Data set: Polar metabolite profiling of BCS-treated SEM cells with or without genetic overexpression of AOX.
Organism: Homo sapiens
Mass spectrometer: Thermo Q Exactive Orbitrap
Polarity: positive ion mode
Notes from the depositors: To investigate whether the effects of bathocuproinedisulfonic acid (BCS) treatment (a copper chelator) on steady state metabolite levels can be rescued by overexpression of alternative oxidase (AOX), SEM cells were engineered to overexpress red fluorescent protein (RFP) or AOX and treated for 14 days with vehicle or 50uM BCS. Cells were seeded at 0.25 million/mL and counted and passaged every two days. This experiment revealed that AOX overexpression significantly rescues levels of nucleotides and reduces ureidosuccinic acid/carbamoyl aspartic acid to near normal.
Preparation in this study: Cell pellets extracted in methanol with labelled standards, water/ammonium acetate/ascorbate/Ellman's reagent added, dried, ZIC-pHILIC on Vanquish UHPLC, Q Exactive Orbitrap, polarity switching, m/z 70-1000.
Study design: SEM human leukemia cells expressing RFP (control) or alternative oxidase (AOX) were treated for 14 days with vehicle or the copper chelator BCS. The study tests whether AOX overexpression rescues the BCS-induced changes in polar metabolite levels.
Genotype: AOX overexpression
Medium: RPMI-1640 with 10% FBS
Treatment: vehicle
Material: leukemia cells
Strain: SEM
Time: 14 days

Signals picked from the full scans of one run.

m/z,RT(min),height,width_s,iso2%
159.157,8.85,5.7e4,9,-
235.169,8.85,5.7e4,29,-
123.099,8.85,5.7e4,27,-
293.195,8.85,5.5e4,24,-
243.054,8.85,5.1e4,15,-
185.117,8.85,4.8e4,26,-
175.072,8.87,4.1e5,9,-
362.082,8.87,2.6e5,7,-
284.105,8.87,2.6e5,6,-
132.072,8.87,2.4e5,9,-
295.210,8.87,9.3e4,45,-
610.177,8.87,9.3e4,28,-
176.080,8.87,8.2e4,7,-
252.188,8.87,5.2e4,9,-
165.050,8.87,5.0e4,24,-
277.200,8.87,4.9e4,10,-
110.289,8.87,4.7e4,6,-
251.123,8.90,4.9e5,12,-
294.108,8.90,3.4e5,10,-
98.983,8.90,2.2e5,7,-
120.044,8.90,1.3e5,9,-
309.128,8.90,9.7e4,10,-
141.065,8.90,9.2e4,18,-
157.133,8.90,6.3e4,21,-
116.107,8.90,5.7e4,32,-
70.065,8.90,4.8e4,10,-
259.107,8.92,4.2e5,12,-
441.128,8.92,2.4e5,7,-
409.087,8.92,1.7e5,22,-
290.134,8.92,1.7e5,13,-
86.096,8.92,1.7e5,9,-
71.073,8.92,1.6e5,9,-
297.091,8.92,1.6e5,9,-
144.138,8.92,1.5e5,110,-
250.999,8.92,1.1e5,18,-
100.075,8.92,8.4e4,205,-
304.246,8.92,7.9e4,22,-
184.073,8.95,5.6e5,12,-
416.058,8.95,4.8e5,9,-
159.051,8.95,2.6e5,4,-
412.087,8.95,2.1e5,34,-
233.026,8.95,1.9e5,7,-
134.081,8.95,1.9e5,13,-
319.061,8.95,1.9e5,10,-
427.097,8.95,1.4e5,30,-
367.036,8.95,1.4e5,6,-
458.084,8.95,1.2e5,10,-
415.006,8.95,1.2e5,25,-
227.102,8.95,9.9e4,16,-
117.075,8.95,9.0e4,18,-
363.170,8.95,6.8e4,36,-
398.047,8.95,6.6e4,12,-
211.169,8.95,6.2e4,35,-
426.102,8.95,5.8e4,10,-
408.091,8.95,5.7e4,16,-
278.086,8.97,5.2e5,21,-
410.071,8.97,4.6e5,19,-
190.034,8.97,4.3e5,22,-
173.055,8.97,4.3e5,16,-
128.034,8.97,2.8e5,24,-
263.075,8.97,2.8e5,12,-
399.030,8.97,2.6e5,25,-
430.106,8.97,2.5e5,10,-
297.056,8.97,2.4e5,9,-
273.018,8.97,2.2e5,10,-
266.086,8.97,2.2e5,21,-
415.062,8.97,1.9e5,6,-
144.029,8.97,1.8e5,15,-
258.053,8.97,1.8e5,34,-
376.065,8.97,1.7e5,26,-
84.043,8.97,1.6e5,18,-
736.094,8.97,1.6e5,9,-
305.057,8.97,1.6e5,15,-
196.073,8.97,1.5e5,9,-
508.053,8.97,1.4e5,16,-
270.053,8.97,1.4e5,35,-
292.971,8.97,1.4e5,31,-
296.096,8.97,1.3e5,16,-
433.105,8.97,1.1e5,15,-
101.016,8.97,1.1e5,9,-
324.021,8.97,1.0e5,13,-
207.047,8.97,8.7e4,37,-
287.047,8.97,8.3e4,15,-
392.061,8.97,7.9e4,18,-
314.107,8.97,6.7e4,13,-
523.046,9.00,3.8e5,12,-
398.030,9.00,3.8e5,12,-
149.063,9.00,2.5e5,24,-
284.096,9.00,2.0e5,15,-
230.078,9.00,1.5e5,12,-
245.065,9.00,1.4e5,13,-
293.040,9.00,1.3e5,21,-
188.055,9.00,8.5e4,10,-
567.558,9.00,8.2e4,6,-
182.026,9.00,7.7e4,13,-
449.049,9.00,7.6e4,10,-
171.039,9.00,7.1e4,13,-
144.982,9.02,5.9e5,49,-
156.029,9.02,5.7e5,15,-
501.065,9.02,5.1e5,9,-
773.067,9.02,4.0e5,10,-
144.040,9.02,3.6e5,7,-
167.048,9.02,3.4e5,13,-
626.075,9.02,3.2e5,7,-
275.087,9.02,3.0e5,15,-
350.070,9.02,2.8e5,18,-
387.034,9.02,2.7e5,9,-
108.011,9.02,2.6e5,10,-
376.050,9.02,2.3e5,9,-
333.568,9.02,2.1e5,6,-
146.980,9.02,2.0e5,32,-
861.104,9.02,1.6e5,9,-
775.062,9.02,1.2e5,7,-
307.064,9.02,1.0e5,13,-
140.034,9.02,9.8e4,12,-
164.055,9.02,9.8e4,10,-
488.232,9.02,9.0e4,10,-
256.019,9.02,8.4e4,10,-
293.195,9.02,7.3e4,13,-
338.340,9.04,6.1e5,15,-
85.028,9.04,6.1e5,19,-
146.044,9.04,4.9e5,15,-
375.051,9.04,2.7e5,32,-
115.039,9.04,2.2e5,13,-
218.065,9.04,2.1e5,16,-
272.042,9.04,2.1e5,25,-
310.038,9.04,2.0e5,15,-
405.206,9.04,1.7e5,10,-
215.066,9.04,1.4e5,15,-
158.044,9.04,1.2e5,13,-
377.049,9.04,1.2e5,19,-
154.049,9.04,1.1e5,38,-
437.090,9.04,1.1e5,16,-
449.035,9.04,1.1e5,12,-
201.025,9.04,9.4e4,9,-
131.033,9.04,9.2e4,18,-
222.097,9.04,8.8e4,10,-
175.089,9.04,6.8e4,43,-
351.054,9.07,3.5e5,18,-
611.079,9.07,3.2e5,12,-
393.080,9.07,3.1e5,19,-
414.058,9.07,3.1e5,16,-
567.054,9.07,2.5e5,12,-
389.009,9.07,2.5e5,18,-
214.995,9.07,2.3e5,21,-
362.019,9.07,2.2e5,12,-
485.073,9.07,2.1e5,15,-
127.021,9.07,1.9e5,13,-
321.014,9.07,1.5e5,15,-
143.048,9.07,1.4e5,10,-
112.022,9.07,1.4e5,7,-
195.052,9.07,1.1e5,10,-
127.019,9.07,9.4e4,13,-
237.107,9.07,7.7e4,9,-
414.004,9.09,6.1e5,21,-
72.080,9.09,5.2e5,6,-
293.097,9.09,4.9e5,19,-
206.065,9.09,4.2e5,16,-
203.066,9.09,3.8e5,12,-
348.992,9.09,3.5e5,7,-
208.045,9.09,3.4e5,19,-
168.011,9.09,2.8e5,19,-
92.016,9.09,2.1e5,10,-
476.068,9.09,1.9e5,12,-
384.075,9.09,1.8e5,15,-
306.080,9.09,1.6e5,18,-
178.070,9.09,1.5e5,16,-
366.064,9.09,1.5e5,15,-
260.075,9.09,1.3e5,10,-
502.029,9.09,1.2e5,10,-
233.112,9.09,1.2e5,16,-
456.059,9.09,1.0e5,18,-
185.055,9.09,9.9e4,13,-
182.044,9.09,9.0e4,7,-
338.093,9.09,8.4e4,18,-
370.095,9.09,8.3e4,6,-
204.043,9.12,4.8e5,40,-
363.060,9.12,3.9e5,28,-
413.035,9.12,3.5e5,19,-
177.045,9.12,2.7e5,12,-
177.032,9.12,2.6e5,9,-
374.128,9.12,2.0e5,9,-
447.344,9.12,1.5e5,28,-
436.020,9.12,1.1e5,12,-
177.101,9.12,8.8e4,10,-
150.127,9.12,6.8e4,7,-
430.062,9.14,5.0e5,22,-
200.024,9.14,3.9e5,29,-
248.034,9.14,2.4e5,9,-
322.075,9.14,2.3e5,18,-
500.053,9.14,2.2e5,15,-
291.081,9.14,1.3e5,12,-
217.081,9.14,1.2e5,31,-
342.101,9.14,8.7e4,13,-
83.270,9.14,8.4e4,15,-
209.076,9.17,5.1e5,25,-
146.092,9.17,5.1e5,15,-
97.028,9.17,3.0e5,22,-
182.057,9.17,1.9e5,9,-
374.038,9.17,1.8e5,15,-
